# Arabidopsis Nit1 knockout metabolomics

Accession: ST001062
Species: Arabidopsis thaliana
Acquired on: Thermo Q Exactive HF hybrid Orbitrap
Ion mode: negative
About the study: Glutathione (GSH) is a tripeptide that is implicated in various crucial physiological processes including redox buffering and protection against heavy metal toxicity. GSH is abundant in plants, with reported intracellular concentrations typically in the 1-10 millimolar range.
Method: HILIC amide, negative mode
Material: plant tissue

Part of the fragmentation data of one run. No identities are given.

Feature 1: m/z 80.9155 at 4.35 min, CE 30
| m/z | rel. int. |
|---|---|
| 80.916 | 100 |

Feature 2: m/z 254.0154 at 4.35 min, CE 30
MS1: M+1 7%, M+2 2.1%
| m/z | rel. int. |
|---|---|
| 61.987 | 100 |

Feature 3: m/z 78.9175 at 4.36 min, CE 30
| m/z | rel. int. |
|---|---|
| 78.918 | 100 |

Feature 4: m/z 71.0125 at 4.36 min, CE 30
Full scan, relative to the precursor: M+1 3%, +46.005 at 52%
| m/z | rel. int. |
|---|---|
| 53.002 | 12 |
| 68.997 | 4 |
| 71.013 | 100 |

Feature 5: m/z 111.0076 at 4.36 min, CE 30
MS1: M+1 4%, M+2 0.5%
| m/z | rel. int. |
|---|---|
| 55.018 | 33 |
| 83.013 | 100 |
| 111.008 | 21 |

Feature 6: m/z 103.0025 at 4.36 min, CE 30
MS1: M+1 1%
| m/z | rel. int. |
|---|---|
| 59.013 | 100 |
| 103.003 | 5 |

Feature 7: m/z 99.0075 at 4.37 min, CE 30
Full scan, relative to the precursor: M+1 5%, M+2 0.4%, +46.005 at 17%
| m/z | rel. int. |
|---|---|
| 53.002 | 6 |
| 68.997 | 2 |
| 71.013 | 100 |
| 99.007 | 11 |

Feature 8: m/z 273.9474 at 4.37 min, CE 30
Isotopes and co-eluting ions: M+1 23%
| m/z | rel. int. |
|---|---|
| 80.916 | 100 |
| 273.948 | 3 |

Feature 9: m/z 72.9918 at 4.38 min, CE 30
| m/z | rel. int. |
|---|---|
| 53.543 | 1 |
| 72.992 | 100 |

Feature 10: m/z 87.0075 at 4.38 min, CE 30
| m/z | rel. int. |
|---|---|
| 59.013 | 5 |
| 72.992 | 11 |
| 87.008 | 100 |

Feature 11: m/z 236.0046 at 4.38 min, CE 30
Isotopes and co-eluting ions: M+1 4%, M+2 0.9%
| m/z | rel. int. |
|---|---|
| 61.987 | 100 |
| 142.998 | 10 |

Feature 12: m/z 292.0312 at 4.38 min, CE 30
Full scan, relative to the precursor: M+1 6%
| m/z | rel. int. |
|---|---|
| 72.992 | 100 |
| 80.916 | 7 |
| 100.003 | 70 |
| 207.030 | 5 |
